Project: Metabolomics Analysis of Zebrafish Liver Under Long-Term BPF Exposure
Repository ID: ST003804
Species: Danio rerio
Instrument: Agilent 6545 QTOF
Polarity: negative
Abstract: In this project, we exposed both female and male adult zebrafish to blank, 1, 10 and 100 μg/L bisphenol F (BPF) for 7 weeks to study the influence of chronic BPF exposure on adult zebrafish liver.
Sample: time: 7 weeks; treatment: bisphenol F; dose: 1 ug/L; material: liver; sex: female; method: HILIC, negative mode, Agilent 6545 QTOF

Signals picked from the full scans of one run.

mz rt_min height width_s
196.1 4.56 4.0e3 7
322.1 4.56 8.9e2 7
448.1 4.56 7.7e2 5
322.1 4.56 7.1e2 6
315.0 4.57 2.2e3 6
277.0 4.57 7.2e2 8
346.1 4.59 3.6e3 22
146.0 4.59 1.7e3 7
144.0 4.59 7.3e2 5
189.0 4.60 9.0e3 7
179.1 4.60 7.6e3 6
138.0 4.60 7.2e2 7
148.0 4.62 1.9e3 7
151.0 4.62 9.5e2 9
203.1 4.64 1.8e3 8
306.1 4.64 9.0e2 8
89.0 4.64 6.2e2 13
220.1 4.65 6.7e2 8
402.0 4.65 6.1e2 4
302.0 4.70 5.1e3 8
300.0 4.70 5.1e3 8
202.1 4.70 7.4e2 9
330.9 4.70 6.3e2 7
78.9 4.72 8.5e3 9
254.9 4.72 3.3e3 9
272.9 4.72 2.8e3 9
140.9 4.72 1.1e3 7
142.9 4.72 9.6e2 7
332.9 4.72 5.9e2 7
80.9 4.74 9.8e3 8
252.9 4.74 3.1e3 8
270.9 4.74 3.0e3 9
337.0 4.74 1.3e3 7
171.0 4.80 7.5e2 19
366.1 4.80 5.2e2 12
168.0 4.82 5.1e2 4
146.1 4.84 1.4e3 7
153.0 4.84 8.2e2 6
173.0 4.85 3.4e3 8
236.1 4.85 6.1e2 5
154.9 4.85 5.5e2 7
105.0 4.89 2.5e3 8
171.0 4.89 9.5e2 14
116.1 4.90 2.2e3 5
256.1 4.92 2.2e3 6
123.9 4.92 6.8e2 21
171.1 4.94 1.3e3 7
258.0 4.94 7.4e2 6
246.1 4.95 8.2e2 10
346.9 4.95 6.4e2 15
175.1 4.97 5.3e2 7
226.0 4.97 5.0e2 12
97.0 4.99 1.3e4 9
227.0 4.99 6.0e3 15
208.9 4.99 5.9e3 14
99.0 4.99 4.1e3 9
210.9 4.99 2.7e3 14
229.0 4.99 2.0e3 15
197.8 4.99 1.3e3 7
114.1 4.99 1.3e3 9
195.8 4.99 1.2e3 7
132.0 4.99 9.1e2 8
134.9 4.99 7.5e2 8
286.9 4.99 7.3e2 15
199.8 4.99 7.1e2 6
132.9 4.99 6.2e2 9
131.0 4.99 5.7e2 12
113.0 4.99 4.8e2 45
318.1 5.00 1.0e3 7
134.9 5.00 8.6e2 8
601.2 5.00 8.2e2 6
282.1 5.02 3.1e3 9
149.0 5.04 8.7e2 9
212.0 5.04 8.5e2 8
209.9 5.04 6.1e2 15
138.0 5.05 1.2e3 5
215.0 5.07 1.4e3 11
348.9 5.07 5.9e2 14
111.0 5.07 5.2e2 21
125.9 5.09 5.7e2 19
217.0 5.09 5.1e2 8
135.0 5.14 4.0e3 10
338.1 5.17 3.8e3 8
194.9 5.17 1.4e3 49
512.1 5.17 8.8e2 7
292.1 5.17 8.5e2 10
173.0 5.19 6.0e3 30
575.2 5.20 7.0e2 7
220.1 5.20 5.3e2 9
173.0 5.22 3.8e3 27
310.1 5.22 1.2e3 8
337.9 5.27 1.4e3 96
116.9 5.27 9.2e2 50
155.0 5.27 6.8e2 28
184.1 5.27 5.7e2 65
232.9 5.30 6.1e2 25
116.0 5.32 4.9e3 14
236.1 5.32 1.6e3 18
272.1 5.32 1.1e3 18
417.2 5.35 1.4e3 8
185.0 5.35 1.3e3 9
354.0 5.35 7.8e2 9
180.1 5.37 3.0e3 8
165.0 5.38 3.5e3 9
101.0 5.38 1.8e3 10
222.1 5.38 1.4e3 8
372.1 5.42 5.0e2 5
280.1 5.43 5.1e3 8
327.1 5.45 8.8e2 9
135.0 5.47 2.0e4 8
190.1 5.47 4.9e2 9
127.1 5.48 1.3e3 8
309.0 5.48 1.0e3 7
167.0 5.55 4.8e3 7
154.0 5.55 1.0e3 10
278.1 5.55 5.4e2 14
335.1 5.55 5.1e2 4
395.1 5.60 2.5e3 16
307.0 5.62 5.5e2 13
403.0 5.63 1.6e3 13
384.1 5.63 6.4e2 12
203.1 5.65 3.1e5 11
415.1 5.65 9.1e3 7
391.1 5.65 8.0e3 8
104.0 5.65 5.2e3 48
414.1 5.65 1.9e3 7
390.1 5.65 1.7e3 10
487.1 5.65 1.3e3 10
407.1 5.65 8.0e2 8
185.0 5.65 5.6e2 11
99.0 5.67 2.9e3 13
385.0 5.67 5.5e2 11
383.1 5.68 3.7e3 13
171.0 5.68 1.8e3 11
113.0 5.68 1.7e3 9
245.0 5.73 4.2e3 3
101.0 5.73 2.1e3 14
174.0 5.73 1.6e3 10
455.1 5.75 4.9e2 7
245.0 5.78 9.7e3 5
209.0 5.78 7.9e2 55
361.0 5.80 1.0e3 9
248.1 5.80 5.3e2 5
215.0 5.82 2.7e3 19
217.0 5.82 8.8e2 17
227.0 5.82 8.3e2 8
191.0 5.83 2.3e3 62
173.0 5.83 1.0e3 17
784.2 5.83 9.7e2 8
129.0 5.85 1.6e3 58
147.0 5.85 1.3e3 60
349.2 5.85 5.5e2 13
353.1 5.86 6.6e2 10
119.0 5.88 7.2e3 17
195.1 5.88 6.9e3 8
131.0 5.88 9.6e2 15
149.0 5.88 7.9e2 12
85.0 5.88 7.7e2 19
225.1 5.88 5.7e2 13
89.0 5.90 1.7e4 12
359.1 5.90 8.6e3 9
113.0 5.90 3.9e3 14
101.0 5.90 3.4e3 11
339.9 5.90 5.8e2 99
242.1 5.90 5.7e2 16
179.1 5.91 2.9e4 11
367.1 5.91 5.0e3 9
161.0 5.91 4.1e3 12
71.0 5.91 4.1e3 12
366.1 5.91 1.2e3 9
283.0 5.91 7.2e2 25
143.0 5.93 2.1e3 10
547.2 5.93 1.4e3 7
165.0 5.96 3.3e3 8
101.0 5.96 2.7e3 4
174.0 5.96 1.6e3 13
298.1 5.98 1.5e4 6
310.1 5.98 3.3e3 5
283.2 5.98 6.1e2 28
118.1 6.00 1.7e4 6
292.1 6.00 7.6e2 6
310.1 6.01 1.2e3 7
392.2 6.01 6.1e2 5
124.0 6.03 5.0e3 3
261.1 6.03 8.2e2 6
88.0 6.05 4.6e4 7
130.1 6.05 3.3e4 7
304.1 6.05 1.2e3 5
112.1 6.06 5.8e2 7
175.0 6.10 7.2e4 8
351.1 6.10 2.5e3 6
87.0 6.10 1.1e3 25
115.0 6.10 1.1e3 10
300.0 6.13 5.8e3 11
359.0 6.13 1.1e3 7
80.0 6.16 7.1e3 10
499.1 6.16 1.4e3 11
381.1 6.16 8.1e2 6
124.0 6.18 3.2e5 10
249.0 6.18 2.0e4 8
318.1 6.18 2.2e3 9
171.0 6.18 1.8e3 8
168.0 6.18 8.0e2 9
624.1 6.18 5.8e2 13
239.1 6.20 5.6e2 6
320.1 6.21 5.9e2 8
749.1 6.21 5.3e2 11
255.2 6.25 8.4e2 17
874.1 6.25 5.3e2 11
195.0 6.26 2.8e3 4
403.6 6.33 7.9e2 6
572.1 6.33 7.9e2 8
808.1 6.35 6.8e2 7
298.0 6.36 2.9e3 7
279.1 6.36 8.7e2 9
271.0 6.36 5.3e2 4
466.1 6.38 8.8e2 5
175.0 6.38 8.6e2 5
195.1 6.41 4.0e3 14
270.1 6.41 7.2e2 6
154.1 6.45 5.0e3 14
365.1 6.45 5.1e2 6
145.1 6.46 2.3e4 7
319.0 6.46 1.8e3 10
291.1 6.46 9.0e2 6
313.1 6.46 6.3e2 6
255.0 6.48 8.0e2 11
127.1 6.48 7.3e2 10
302.1 6.49 5.8e2 9
159.0 6.51 5.2e2 8
337.1 6.54 9.6e2 13
173.0 6.56 2.6e3 19
305.0 6.56 8.3e2 7
116.9 6.56 7.4e2 22
487.2 6.56 6.6e2 10
154.9 6.56 5.4e2 17
113.0 6.56 5.0e2 6
129.0 6.59 1.1e3 13
473.2 6.59 1.0e3 7
191.0 6.61 2.5e3 18
209.0 6.61 1.0e3 14
179.1 6.61 8.4e2 8
83.0 6.61 5.1e2 32
341.1 6.63 1.2e3 9
496.2 6.63 5.2e2 7
131.0 6.64 6.6e3 7
104.0 6.64 3.2e3 6
161.0 6.64 2.9e3 11
664.1 6.64 1.8e3 7
286.1 6.64 1.7e3 9
146.0 6.64 1.4e3 8
87.0 6.64 9.6e2 9
446.2 6.64 8.5e2 4
278.0 6.64 5.3e2 4
147.0 6.66 1.7e3 26
688.2 6.68 5.9e2 6
173.0 6.69 1.1e3 9
671.2 6.69 6.9e2 4
236.0 6.69 5.7e2 6
324.1 6.71 7.0e3 8
205.0 6.71 1.0e3 10
332.1 6.71 9.2e2 6
267.0 6.71 7.7e2 7
346.1 6.73 1.7e4 8
436.1 6.73 1.8e3 5
458.0 6.73 1.2e3 5
282.9 6.74 1.8e3 5
189.0 6.74 1.5e3 8
453.1 6.74 9.7e2 7
111.0 6.76 2.3e4 7
79.0 6.76 1.1e4 8
223.0 6.76 4.3e3 5
653.1 6.76 1.3e3 7
418.1 6.78 2.6e3 8
306.1 6.81 1.1e5 8
613.2 6.81 1.6e3 8
152.5 6.81 6.3e2 9
272.1 6.81 5.9e2 9
379.1 6.81 5.7e2 7
258.0 6.84 6.2e2 6
574.2 6.84 5.2e2 8
382.6 6.84 4.9e2 6
131.1 6.86 9.4e2 7
146.0 6.88 2.2e4 10
662.1 6.88 4.8e3 8
102.1 6.88 1.3e3 10
540.1 6.88 1.3e3 9
214.1 6.88 8.9e2 9
267.1 6.89 1.0e4 11
128.0 6.89 6.5e2 9
488.2 6.91 1.3e3 8
535.2 6.91 7.8e2 7
225.1 6.93 7.4e2 8
231.1 6.96 5.6e2 5
320.0 6.96 5.1e2 5
174.0 6.98 8.8e3 7
173.0 6.98 8.0e2 5
194.9 6.98 6.9e2 6
213.1 6.98 4.9e2 5
132.0 7.03 3.3e4 8
88.0 7.03 1.6e3 8
96.0 7.08 1.8e3 8
167.0 7.08 1.1e3 8
179.1 7.08 7.6e2 15
124.0 7.08 6.9e2 9
103.0 7.08 6.1e2 35
244.1 7.09 1.9e4 8
97.0 7.09 1.7e4 8
182.1 7.09 5.0e3 8
79.0 7.09 2.8e3 9
123.0 7.09 1.7e3 8
228.1 7.09 1.7e3 8
168.0 7.09 8.4e2 6
134.0 7.09 5.2e2 7
548.2 7.11 6.2e2 6
280.0 7.11 5.7e2 8
427.1 7.11 4.9e2 5
117.0 7.12 4.2e3 6
154.1 7.12 1.0e3 11
168.0 7.16 5.2e2 9
171.0 7.19 6.9e3 6
193.0 7.21 1.3e3 9
343.0 7.21 4.9e2 4
147.0 7.22 4.8e3 7
194.9 7.22 5.3e2 8
173.0 7.24 6.3e2 7
145.0 7.26 1.1e4 6
323.0 7.26 4.3e3 7
101.0 7.26 2.4e3 7
558.1 7.26 1.4e3 7
169.0 7.29 7.4e2 6
171.0 7.32 8.0e2 6
628.1 7.34 4.9e2 6
606.1 7.36 1.2e5 8
302.5 7.37 6.5e2 9
487.1 7.37 6.3e2 8
210.0 7.41 2.2e3 7
190.0 7.41 8.5e2 11
161.0 7.41 8.3e2 19
426.0 7.42 6.0e3 9
503.2 7.42 1.9e3 19
341.1 7.42 1.0e3 18
347.0 7.44 9.7e3 8
172.0 7.44 5.3e2 11
613.1 7.47 6.8e2 6
229.0 7.49 6.4e2 10
445.0 7.51 5.9e2 4
71.0 7.56 6.0e2 12
196.9 7.57 8.8e2 15
222.0 7.57 5.4e2 10
97.0 7.59 1.2e4 15
292.9 7.59 1.9e3 12
140.0 7.59 1.7e3 9
231.0 7.59 1.3e3 12
133.0 7.61 7.0e4 13
115.0 7.61 3.7e3 13
79.0 7.61 3.2e3 14
89.0 7.61 6.0e2 17
194.9 7.62 2.4e3 11
153.0 7.62 1.8e3 10
196.0 7.62 7.7e2 9
81.0 7.62 5.0e2 63
207.0 7.66 2.0e3 11
357.0 7.71 8.4e2 9
254.9 7.71 5.4e2 19
259.0 7.76 1.3e3 14
426.0 7.76 1.1e3 9
135.0 7.77 1.4e3 9
91.0 7.79 1.6e3 7
289.0 7.85 1.0e3 9
565.0 7.87 1.4e4 7
84.0 7.87 5.7e3 526
665.2 7.89 9.5e2 16
403.0 7.90 8.6e2 9
169.0 7.95 1.4e4 8
91.0 7.95 1.6e3 12
362.1 7.99 1.8e3 8
185.0 7.99 1.6e3 11
554.1 8.02 5.6e2 7
173.0 8.02 5.6e2 15
506.0 8.04 3.0e3 16
259.0 8.12 2.7e3 9
139.0 8.12 2.0e3 8
357.0 8.12 8.0e2 8
194.9 8.14 8.6e2 41
270.9 8.17 1.3e3 12
173.0 8.17 9.7e2 9
351.1 8.19 2.8e3 8
99.0 8.20 7.2e2 11
97.0 8.22 2.0e4 11
194.9 8.22 3.3e3 6
174.9 8.22 1.3e3 12
252.9 8.24 9.1e2 9
371.5 8.24 9.0e2 9
264.9 8.24 7.3e2 4
744.1 8.24 6.9e2 9
167.0 8.25 2.3e3 7
89.0 8.25 1.7e3 11
116.9 8.29 6.5e2 40
91.0 8.39 1.5e3 11
